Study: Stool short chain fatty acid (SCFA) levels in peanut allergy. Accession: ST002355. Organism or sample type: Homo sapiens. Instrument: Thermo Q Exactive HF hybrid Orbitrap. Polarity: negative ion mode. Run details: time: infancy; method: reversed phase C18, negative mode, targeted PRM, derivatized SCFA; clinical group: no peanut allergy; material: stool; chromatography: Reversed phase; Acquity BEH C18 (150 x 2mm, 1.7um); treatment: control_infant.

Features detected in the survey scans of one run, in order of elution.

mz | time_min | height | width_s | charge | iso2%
235.8615 | 6.65 | 7.7e3 | 16 | - | -
289.9054 | 6.65 | 7.4e3 | 1 | - | -
488.8280 | 6.65 | 6.6e3 | 9 | - | -
174.9141 | 6.66 | 1.8e4 | 9 | - | -
299.9341 | 6.66 | 8.5e3 | 2 | - | -
281.0097 | 6.66 | 8.2e3 | 2 | - | -
242.8745 | 6.66 | 8.2e3 | 5 | - | -
155.8729 | 6.66 | 6.3e3 | 7 | - | -
350.9232 | 6.66 | 6.8e3 | 13 | - | -
197.9222 | 6.66 | 6.3e3 | 7 | - | -
164.0454 | 6.67 | 6.8e3 | 1 | - | -
432.2359 | 6.67 | 2.2e4 | 3 | - | -
386.2311 | 6.67 | 1.9e4 | 3 | - | -
422.2076 | 6.67 | 1.8e4 | 3 | - | -
385.2227 | 6.67 | 1.8e4 | 3 | - | -
448.2183 | 6.67 | 1.6e4 | 3 | - | -
237.9555 | 6.67 | 8.6e3 | 53 | - | -
301.1289 | 6.67 | 6.4e3 | 8 | - | -
273.1341 | 6.68 | 8.8e3 | 36 | - | -
314.8734 | 6.68 | 8.4e3 | 25 | - | -
174.9957 | 6.68 | 1.9e4 | 5 | - | -
197.0808 | 6.68 | 1.0e4 | 36 | - | -
421.1995 | 6.68 | 8.6e3 | 3 | - | -
337.8886 | 6.68 | 8.1e3 | 6 | - | -
280.9378 | 6.68 | 6.9e3 | 5 | - | -
219.9493 | 6.68 | 6.5e3 | 10 | - | -
197.8070 | 6.68 | 6.4e3 | 2 | - | -
198.9218 | 6.69 | 7.5e3 | 4 | - | -
287.9053 | 6.69 | 6.6e3 | 6 | - | -
160.9142 | 6.70 | 1.7e4 | 21 | - | -
413.1705 | 6.70 | 1.4e4 | 4 | - | -
270.0284 | 6.70 | 1.0e4 | 3 | - | -
188.8866 | 6.70 | 6.6e3 | 4 | - | -
235.0487 | 6.70 | 6.4e3 | 2 | - | -
297.0472 | 6.70 | 7.7e3 | 2 | - | -
280.0570 | 6.71 | 1.6e4 | 4 | - | -
163.9402 | 6.71 | 7.8e3 | 3 | - | -
268.9203 | 6.71 | 7.3e3 | 11 | - | -
231.0868 | 6.72 | 2.1e4 | 37 | - | -
174.9973 | 6.72 | 1.2e4 | 3 | - | -
427.1513 | 6.72 | 7.1e3 | 1 | - | -
373.9046 | 6.72 | 7.0e3 | 7 | - | -
384.8746 | 6.72 | 6.9e3 | 3 | - | -
430.9278 | 6.72 | 6.6e3 | 6 | - | -
238.0463 | 6.72 | 1.7e4 | 3 | - | -
249.0317 | 6.72 | 1.0e4 | 5 | - | -
345.8638 | 6.72 | 6.5e3 | 6 | - | -
160.9142 | 6.73 | 1.7e4 | 4 | - | -
180.9286 | 6.73 | 1.3e4 | 17 | - | -
251.9015 | 6.73 | 7.1e3 | 2 | - | -
185.9151 | 6.73 | 6.7e3 | 10 | - | -
164.0454 | 6.73 | 6.5e3 | 8 | - | -
387.8758 | 6.73 | 8.8e3 | 12 | - | -
426.8478 | 6.73 | 8.5e3 | 6 | - | -
411.8543 | 6.73 | 7.5e3 | 14 | - | -
168.9477 | 6.73 | 7.4e3 | 5 | - | -
324.9421 | 6.73 | 6.6e3 | 3 | - | -
212.0193 | 6.74 | 2.7e4 | 59 | - | -
318.8745 | 6.74 | 1.0e4 | 63 | - | -
452.8714 | 6.74 | 7.4e3 | 10 | - | -
315.8771 | 6.74 | 6.9e3 | 5 | - | -
369.8605 | 6.74 | 6.5e3 | 4 | - | -
387.1480 | 6.75 | 7.5e3 | 13 | - | -
274.9599 | 6.75 | 6.7e3 | 8 | - | -
155.8729 | 6.75 | 6.4e3 | 3 | - | -
315.0905 | 6.75 | 1.6e4 | 21 | - | -
366.9302 | 6.75 | 6.8e3 | 9 | - | -
364.1987 | 6.75 | 9.8e3 | 2 | - | -
366.8744 | 6.75 | 8.3e3 | 28 | - | -
175.0601 | 6.75 | 7.3e3 | 31 | - | -
220.9232 | 6.75 | 6.7e3 | 3 | - | -
247.8896 | 6.76 | 7.0e3 | 7 | - | -
433.8363 | 6.76 | 6.3e3 | 10 | - | -
296.0884 | 6.76 | 7.9e3 | 2 | - | -
259.1183 | 6.76 | 6.7e3 | 16 | - | -
234.1575 | 6.76 | 6.6e3 | 3 | - | -
154.0133 | 6.77 | 1.1e4 | 5 | - | -
171.1016 | 6.77 | 1.1e4 | 15 | - | -
267.8865 | 6.77 | 8.8e3 | 17 | - | -
265.9101 | 6.77 | 6.7e3 | 7 | - | -
345.1238 | 6.78 | 2.5e4 | 5 | - | -
165.8932 | 6.78 | 1.1e4 | 61 | - | -
271.0643 | 6.78 | 7.3e3 | 4 | - | -
288.8583 | 6.78 | 6.8e3 | 3 | - | -
385.9385 | 6.78 | 7.5e3 | 29 | - | -
230.1109 | 6.79 | 8.0e3 | 10 | - | -
272.8894 | 6.79 | 7.4e3 | 10 | - | -
181.9309 | 6.79 | 7.6e3 | 9 | - | -
295.8813 | 6.79 | 7.0e3 | 11 | - | -
487.1691 | 6.79 | 1.6e4 | 3 | - | -
160.9141 | 6.79 | 1.6e4 | 6 | - | -
384.8746 | 6.79 | 7.7e3 | 4 | - | -
185.9151 | 6.79 | 6.9e3 | 6 | - | -
174.0010 | 6.80 | 9.9e3 | 63 | - | -
315.1447 | 6.80 | 6.7e3 | 5 | - | -
324.9421 | 6.80 | 6.6e3 | 4 | - | -
268.9204 | 6.80 | 7.1e3 | 4 | - | -
166.0134 | 6.80 | 6.4e3 | 4 | - | -
168.9475 | 6.80 | 6.3e3 | 2 | - | -
318.1048 | 6.81 | 1.1e4 | 6 | - | -
297.0952 | 6.81 | 6.7e3 | 7 | - | -
315.0579 | 6.82 | 1.1e4 | 3 | - | -
151.0388 | 6.82 | 8.4e3 | 5 | - | -
357.1201 | 6.82 | 6.6e3 | 1 | - | -
236.0863 | 6.82 | 1.5e4 | 2 | - | -
222.9188 | 6.82 | 7.9e3 | 8 | - | -
189.0759 | 6.82 | 7.9e3 | 3 | - | -
282.0919 | 6.82 | 7.9e3 | 2 | - | -
168.9476 | 6.82 | 7.8e3 | 2 | - | -
320.0496 | 6.82 | 7.6e3 | 2 | - | -
165.0294 | 6.82 | 7.5e3 | 2 | - | -
337.8886 | 6.82 | 6.8e3 | 4 | - | -
209.9182 | 6.83 | 8.2e3 | 48 | - | -
204.9658 | 6.83 | 7.2e3 | 4 | - | -
233.0674 | 6.84 | 1.6e4 | 2 | - | -
279.9542 | 6.84 | 8.1e3 | 3 | - | -
212.8862 | 6.84 | 6.7e3 | 3 | - | -
279.0731 | 6.85 | 9.4e3 | 2 | - | -
296.0632 | 6.85 | 9.0e3 | 2 | - | -
369.8606 | 6.85 | 6.5e3 | 3 | - | -
279.1095 | 6.85 | 1.9e4 | 3 | - | -
288.0390 | 6.85 | 8.0e3 | 2 | - | -
261.8505 | 6.86 | 9.1e3 | 47 | - | -
156.0654 | 6.86 | 7.1e3 | 2 | - | -
317.9215 | 6.86 | 6.7e3 | 6 | - | -
277.8762 | 6.86 | 1.7e4 | 85 | - | -
391.8963 | 6.86 | 1.4e4 | 4 | - | -
178.8143 | 6.86 | 1.3e4 | 10 | - | -
235.9889 | 6.86 | 8.8e3 | 8 | - | -
400.9088 | 6.86 | 7.4e3 | 2 | - | -
430.9278 | 6.86 | 7.3e3 | 7 | - | -
215.0087 | 6.87 | 2.2e4 | 1 | - | -
298.1559 | 6.87 | 9.6e3 | 16 | - | -
242.8748 | 6.87 | 8.6e3 | 9 | - | -
390.8740 | 6.87 | 8.2e3 | 31 | - | -
387.1480 | 6.87 | 8.1e3 | 5 | - | -
287.9054 | 6.87 | 8.1e3 | 4 | - | -
175.0601 | 6.87 | 8.1e3 | 5 | - | -
186.1125 | 6.87 | 7.7e3 | 3 | - | -
159.1015 | 6.87 | 7.4e3 | 16 | - | -
272.8985 | 6.88 | 1.1e4 | 23 | - | -
231.1231 | 6.88 | 9.4e3 | 5 | - | -
164.0454 | 6.88 | 8.4e3 | 2 | - | -
173.0445 | 6.88 | 8.3e3 | 2 | - | -
174.9136 | 6.88 | 2.1e4 | 15 | - | -
227.9661 | 6.88 | 1.8e4 | 15 | - | -
319.8887 | 6.88 | 9.9e3 | 19 | - | -
159.8927 | 6.88 | 8.2e3 | 16 | - | -
284.9242 | 6.88 | 1.7e4 | 88 | - | -
365.8884 | 6.88 | 1.5e4 | 2 | - | -
362.8740 | 6.88 | 1.5e4 | 6 | - | -
317.0242 | 6.88 | 1.5e4 | 4 | - | -
385.8794 | 6.88 | 1.1e4 | 13 | - | -
431.9795 | 6.88 | 1.0e4 | 2 | - | -
171.9399 | 6.88 | 9.5e3 | 2 | - | -
301.1196 | 6.88 | 9.4e3 | 3 | - | -
309.0410 | 6.89 | 2.0e4 | 9 | - | -
482.1268 | 6.89 | 1.9e4 | 5 | - | -
331.0394 | 6.89 | 1.8e4 | 4 | - | -
313.9897 | 6.89 | 1.4e4 | 7 | - | -
312.9349 | 6.89 | 1.1e4 | 18 | - | -
329.1509 | 6.89 | 1.0e4 | 1 | - | -
198.9217 | 6.89 | 9.2e3 | 11 | - | -
494.0009 | 6.90 | 2.2e4 | 5 | - | -
188.0999 | 6.90 | 2.2e4 | 23 | - | -
252.0743 | 6.90 | 2.2e4 | 4 | - | -
296.0881 | 6.90 | 2.0e4 | 3 | - | -
305.0000 | 6.90 | 1.9e4 | 4 | - | -
311.0022 | 6.90 | 1.9e4 | 5 | - | -
293.0299 | 6.90 | 1.8e4 | 5 | - | -
251.1475 | 6.90 | 1.4e4 | 4 | - | -
397.1298 | 6.90 | 1.1e4 | 6 | - | -
176.8162 | 6.90 | 8.1e3 | 10 | - | -
345.1821 | 6.90 | 1.5e4 | 3 | - | -
469.9124 | 6.90 | 9.8e3 | 10 | - | -
349.0786 | 6.91 | 2.0e4 | 5 | - | -
277.0665 | 6.91 | 1.5e4 | 11 | - | -
330.1458 | 6.91 | 1.5e4 | 11 | - | -
306.9962 | 6.91 | 1.1e4 | 3 | - | -
415.9848 | 6.91 | 2.9e4 | 4 | - | -
349.9943 | 6.91 | 2.2e4 | 4 | - | -
289.1197 | 6.91 | 1.5e4 | 4 | - | -
224.5044 | 6.91 | 1.5e4 | 5 | - | -
169.0909 | 6.91 | 1.4e4 | 4 | - | -
169.0495 | 6.91 | 1.3e4 | 4 | - | -
162.0185 | 6.91 | 1.3e4 | 13 | - | -
280.0847 | 6.91 | 1.1e4 | 2 | - | -
254.9052 | 6.91 | 1.1e4 | 9 | - | -
389.0239 | 6.92 | 2.6e4 | 4 | - | -
244.9473 | 6.92 | 2.4e4 | 7 | - | -
200.9854 | 6.92 | 1.6e4 | 53 | - | -
251.0057 | 6.92 | 1.4e4 | 3 | - | -
154.9949 | 6.92 | 1.4e4 | 13 | - | -
354.0317 | 6.92 | 8.8e3 | 3 | - | -
269.1027 | 6.92 | 1.8e4 | 10 | - | -
168.9471 | 6.92 | 1.7e4 | 4 | - | -
277.0963 | 6.93 | 1.9e4 | 5 | - | -
427.8579 | 6.93 | 1.9e4 | 8 | - | -
325.9059 | 6.93 | 1.3e4 | 117 | - | -
183.1016 | 6.93 | 1.3e4 | 9 | - | -
